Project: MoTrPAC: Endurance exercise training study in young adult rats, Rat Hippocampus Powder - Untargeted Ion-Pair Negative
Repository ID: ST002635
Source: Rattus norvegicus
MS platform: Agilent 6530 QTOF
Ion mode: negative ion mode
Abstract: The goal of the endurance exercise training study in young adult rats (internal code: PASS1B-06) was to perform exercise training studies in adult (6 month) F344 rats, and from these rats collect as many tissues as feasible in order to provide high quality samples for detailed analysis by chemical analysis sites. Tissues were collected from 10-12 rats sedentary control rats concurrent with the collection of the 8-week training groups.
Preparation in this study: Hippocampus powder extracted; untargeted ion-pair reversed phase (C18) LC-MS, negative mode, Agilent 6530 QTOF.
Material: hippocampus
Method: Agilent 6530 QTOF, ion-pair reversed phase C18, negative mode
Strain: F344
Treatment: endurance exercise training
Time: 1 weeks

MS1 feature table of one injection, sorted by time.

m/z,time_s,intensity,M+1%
1044.027,879,9.8e2,-
994.037,879,8.8e2,-
557.427,880,3.5e3,33
353.201,880,3.4e3,-
824.553,880,3.2e3,-
475.175,880,3.1e3,-
731.306,880,1.9e3,72
902.423,880,1.5e3,-
880.443,880,1.5e3,-
554.452,880,1.5e3,-
574.310,880,1.5e3,-
811.597,880,1.4e3,-
907.012,880,1.4e3,85
1102.026,880,1.3e3,-
625.347,880,1.3e3,-
573.359,880,1.3e3,-
1074.033,880,1.1e3,-
1135.029,880,1.0e3,-
1094.041,880,1.0e3,-
653.070,880,9.4e2,-
1149.429,880,8.8e2,-
823.039,880,8.7e2,-
734.412,881,2.7e3,-
468.284,881,1.4e3,-
506.204,881,1.3e3,-
1071.212,881,1.2e3,-
1058.035,881,1.2e3,-
1096.026,881,1.1e3,-
1098.034,881,1.1e3,-
1161.030,881,9.6e2,-
1041.036,881,9.3e2,-
1147.031,881,8.9e2,-
1139.023,881,8.5e2,-
953.435,882,3.9e3,71
1039.416,882,1.2e3,-
648.315,882,1.1e3,-
1188.022,882,1.0e3,87
481.258,883,2.9e3,-
1038.421,883,2.8e3,68
397.227,883,2.8e3,-
1123.401,883,2.7e3,42
810.597,883,2.7e3,-
728.266,883,2.3e3,-
1062.017,883,1.3e3,-
1070.015,883,1.2e3,-
1022.008,883,1.2e3,-
495.332,883,1.2e3,-
813.248,883,1.2e3,-
788.612,883,1.1e3,-
474.974,883,1.0e3,-
786.268,884,3.4e3,31
1129.150,884,3.3e3,41
632.280,884,1.9e3,48
441.252,884,1.7e3,-
485.279,884,1.4e3,-
1166.039,884,1.4e3,-
1148.016,884,1.3e3,-
573.319,884,1.2e3,-
528.473,884,1.2e3,-
526.317,884,1.2e3,-
668.626,884,1.1e3,-
914.069,884,1.1e3,-
132.924,884,1.1e3,-
637.358,884,9.4e2,-
728.645,884,9.4e2,-
996.023,884,9.2e2,-
1188.559,885,3.5e3,61
783.293,885,2.8e3,55
529.296,885,1.6e3,-
871.248,885,1.2e3,-
561.357,885,1.2e3,-
672.251,885,1.2e3,-
1068.034,885,9.2e2,-
845.181,886,3.1e3,26
493.337,886,2.3e3,-
930.159,886,2.1e3,-
822.614,886,2.1e3,80
489.366,886,1.9e3,-
641.257,886,1.8e3,-
1015.135,886,1.6e3,-
903.431,886,1.2e3,-
1146.030,886,9.7e2,-
757.226,886,9.5e2,-
522.303,887,2.6e3,-
945.479,887,2.0e3,-
725.227,887,2.0e3,-
637.276,887,1.9e3,-
967.461,887,1.8e3,-
1100.113,887,1.5e3,-
955.978,887,1.5e3,-
542.299,887,1.4e3,-
1052.438,887,1.4e3,-
982.018,887,1.3e3,-
980.157,887,1.3e3,-
1023.400,887,1.2e3,-
810.208,887,1.2e3,-
554.006,887,9.8e2,-
868.559,887,9.4e2,-
389.309,888,3.5e3,-
323.190,888,3.2e3,-
253.217,888,2.2e3,-
570.328,888,2.2e3,-
916.440,888,1.9e3,-
894.458,888,1.3e3,77
701.227,888,1.2e3,-
881.459,888,1.1e3,-
938.423,888,1.1e3,-
475.330,888,1.0e3,-
1137.412,888,9.5e2,-
694.234,889,3.9e3,-
730.620,889,3.1e3,64
410.235,889,3.0e3,-
851.473,889,1.7e3,-
616.251,889,1.7e3,-
864.189,889,1.5e3,-
785.496,889,1.5e3,-
533.286,889,1.4e3,-
911.763,889,1.3e3,-
613.276,889,1.3e3,-
787.611,889,1.3e3,-
587.328,889,1.2e3,-
688.285,889,1.2e3,-
663.295,889,1.2e3,-
714.297,889,1.0e3,-
401.898,889,1.0e3,-
1088.012,889,8.6e2,-
557.383,890,3.0e3,-
779.211,890,2.9e3,33
489.190,890,2.2e3,-
554.300,890,1.8e3,-
751.076,890,1.8e3,-
949.164,890,1.4e3,-
411.241,890,1.4e3,-
738.278,890,1.3e3,69
691.261,890,1.3e3,-
574.168,890,1.2e3,-
892.516,890,1.2e3,-
655.303,890,1.2e3,-
1081.716,890,1.1e3,-
571.192,890,9.4e2,-
413.330,890,9.0e2,-
673.357,891,3.7e3,-
658.419,891,3.5e3,-
758.335,891,2.8e3,39
872.452,891,2.4e3,-
670.234,891,2.1e3,-
582.281,891,1.9e3,-
928.290,891,1.9e3,50
848.452,891,1.4e3,-
687.323,891,1.4e3,-
844.315,891,1.4e3,48
378.156,891,1.3e3,-
882.615,891,1.1e3,-
592.304,891,1.1e3,-
958.430,891,1.0e3,-
977.492,891,9.9e2,-
1090.995,891,9.9e2,-
868.520,892,3.4e3,59
690.299,892,3.3e3,-
552.332,892,3.2e3,42
1005.005,892,3.1e3,-
571.293,892,2.3e3,-
775.275,892,2.1e3,-
727.644,892,1.7e3,-
1098.248,892,1.4e3,-
669.297,892,1.3e3,-
840.188,892,1.3e3,-
827.476,892,1.3e3,-
571.854,892,1.2e3,-
472.003,892,1.2e3,-
471.265,892,1.2e3,-
469.028,892,1.2e3,-
954.495,892,1.1e3,-
1042.406,892,9.8e2,-
805.627,892,8.6e2,-
494.298,893,2.8e3,-
578.289,895,3.5e3,-
957.361,895,2.8e3,-
1034.064,895,2.3e3,-
1042.332,895,2.1e3,-
994.280,895,1.9e3,-
977.424,895,1.6e3,-
1127.301,895,1.6e3,-
130.935,895,1.4e3,-
571.813,895,1.2e3,-
1166.611,895,1.1e3,-
467.278,895,1.1e3,-
475.294,895,9.1e2,-
892.451,896,3.4e3,51
1049.485,896,3.3e3,46
949.097,896,2.8e3,-
691.209,896,2.1e3,47
688.236,896,1.8e3,-
1119.040,896,1.8e3,-
1071.468,896,1.7e3,-
544.244,896,1.4e3,-
1039.960,896,1.2e3,-
497.280,896,1.2e3,53
848.388,896,1.1e3,-
1054.132,896,1.1e3,-
727.539,896,1.0e3,-
1156.436,896,9.2e2,-
984.929,896,8.7e2,-
714.244,897,3.9e3,34
411.211,897,2.6e3,-
484.241,897,2.3e3,-
502.249,897,2.1e3,-
708.297,897,1.9e3,-
297.131,897,1.8e3,-
711.272,897,1.7e3,-
884.189,897,1.7e3,-
799.217,897,1.6e3,-
969.160,897,1.5e3,-
143.980,897,1.2e3,-
827.410,897,1.1e3,-
632.233,897,9.9e2,-
1180.013,898,1.0e3,-
495.300,899,1.8e3,-
568.314,899,9.1e2,-
684.350,900,3.8e3,31
691.300,900,2.4e3,35
502.285,900,2.2e3,-
495.139,900,2.2e3,-
840.188,900,2.1e3,-
570.286,900,2.1e3,-
755.209,900,2.0e3,-
544.283,900,1.8e3,-
590.392,900,1.7e3,-
493.338,900,1.7e3,-
586.261,900,1.6e3,-
946.231,900,1.5e3,-
312.172,900,1.4e3,-
628.351,900,1.3e3,-
884.251,900,1.2e3,-
621.305,900,1.2e3,-
378.242,900,1.1e3,-
558.292,900,1.0e3,-
835.048,900,9.5e2,-
561.357,900,9.5e2,-
715.302,900,9.0e2,-
552.370,900,8.8e2,-
762.420,900,8.7e2,-
1115.183,901,2.4e3,-
497.316,901,1.8e3,-
457.236,901,1.4e3,-
769.324,901,1.2e3,-
411.164,901,1.0e3,-
472.001,901,9.3e2,-
481.124,901,9.2e2,-
578.347,902,3.6e3,39
656.832,902,2.6e3,-
882.531,902,2.5e3,-
362.238,902,2.2e3,-
883.616,902,1.0e3,-
967.508,902,1.0e3,-
666.299,902,9.9e2,-
663.320,902,9.0e2,-
1052.481,902,8.9e2,-
349.206,902,8.9e2,-
934.179,902,8.7e2,-
389.309,903,2.3e3,-
568.255,903,2.0e3,-
1104.000,903,1.4e3,-
496.268,903,1.3e3,-
823.614,903,1.1e3,-
476.278,903,1.0e3,-
806.619,903,8.6e2,-
594.133,904,3.0e3,-
826.787,904,2.8e3,-
679.110,904,2.8e3,31
764.087,904,2.6e3,40
849.065,904,1.9e3,-
421.205,904,1.9e3,-
711.385,904,1.7e3,-
1019.021,904,1.6e3,41
342.265,904,1.3e3,-
836.254,904,1.2e3,-
653.227,904,1.1e3,-
947.467,904,1.1e3,-
1038.016,904,1.1e3,-
495.331,904,1.0e3,-
953.040,904,9.6e2,-
869.571,904,9.3e2,-
1188.976,904,9.0e2,-
975.499,905,3.7e3,65
682.286,905,2.8e3,-
934.042,905,2.4e3,-
337.206,905,2.3e3,-
671.266,905,1.7e3,-
401.899,905,1.5e3,-
767.258,905,1.4e3,-
231.944,905,1.3e3,-
475.328,905,1.3e3,-
671.352,905,1.2e3,-
961.487,905,1.2e3,-
797.422,905,1.0e3,-
575.375,906,2.1e3,-
405.262,906,2.0e3,-
130.945,906,1.9e3,-
681.298,906,1.7e3,-
647.320,906,1.5e3,-
491.322,906,1.3e3,-
452.279,907,3.0e3,-
470.262,907,2.4e3,48
544.299,907,2.4e3,-
724.302,907,2.1e3,-
727.376,907,1.5e3,-
564.345,907,1.3e3,-
1004.488,907,1.1e3,-
668.627,907,9.0e2,-
764.225,909,2.8e3,-
607.261,909,2.7e3,-
741.809,909,2.7e3,-
591.293,909,2.7e3,-
573.421,909,2.4e3,-
834.531,909,2.1e3,59
919.509,909,1.4e3,-
714.223,909,1.3e3,-
1089.461,909,8.9e2,-
956.121,909,8.9e2,-
694.391,909,8.7e2,-
679.248,910,3.2e3,-
643.303,910,2.9e3,-
381.232,910,2.6e3,-
849.204,910,2.0e3,-
1104.133,910,1.4e3,-
629.246,910,1.4e3,-
740.434,910,1.1e3,-
1019.154,910,1.0e3,-
469.029,910,9.9e2,-
657.274,911,9.5e2,-
911.765,912,3.1e3,-
996.742,912,3.0e3,-
1081.719,912,2.8e3,-
571.855,912,2.3e3,-
743.410,912,1.9e3,50
494.329,912,1.5e3,-
432.216,912,1.5e3,32
741.395,912,1.1e3,69
730.313,912,1.1e3,-
779.408,912,1.0e3,59
1166.695,913,2.2e3,-
801.237,913,1.7e3,-
469.283,913,1.6e3,-
568.331,913,1.3e3,-
425.258,913,1.2e3,-
971.190,913,1.1e3,-
737.397,913,1.1e3,-
729.396,913,1.1e3,-
1141.143,913,9.9e2,-
719.279,913,9.1e2,-
431.279,913,8.9e2,-
546.301,914,3.8e3,23
924.372,914,3.2e3,44
527.335,914,2.9e3,-
526.296,914,2.8e3,-
923.248,914,2.8e3,-
1008.225,914,2.6e3,29
673.369,914,2.5e3,44
563.273,914,2.3e3,-
716.257,914,2.1e3,-
549.320,914,1.9e3,-
544.282,914,1.9e3,-
1093.202,914,1.8e3,-
543.327,914,1.6e3,-
648.248,914,1.6e3,-
458.347,914,1.5e3,-
760.429,914,1.4e3,-
631.335,914,1.3e3,-
886.210,914,1.2e3,-
747.348,914,1.2e3,-
733.230,914,1.2e3,-
1056.169,914,1.2e3,-
482.335,914,1.1e3,-
709.368,914,9.7e2,-
687.384,915,3.4e3,44
665.340,915,2.7e3,-
1178.180,915,2.6e3,-
662.366,915,2.5e3,-
461.319,915,1.4e3,-
1104.684,915,1.1e3,-
610.313,915,1.1e3,-
684.409,916,2.4e3,40
622.234,916,2.4e3,-
707.209,916,1.8e3,-
723.382,916,1.4e3,-
1117.566,916,1.3e3,-
1026.318,916,1.1e3,-
877.167,916,1.1e3,-
534.282,917,3.1e3,-
670.393,917,2.3e3,-
1041.634,917,1.2e3,-
1020.656,917,1.1e3,-
800.356,917,1.1e3,-
792.188,917,1.1e3,-
1022.668,917,1.1e3,-
652.383,917,1.0e3,-
970.133,917,1.0e3,-
619.257,917,8.7e2,-
721.327,918,3.6e3,45
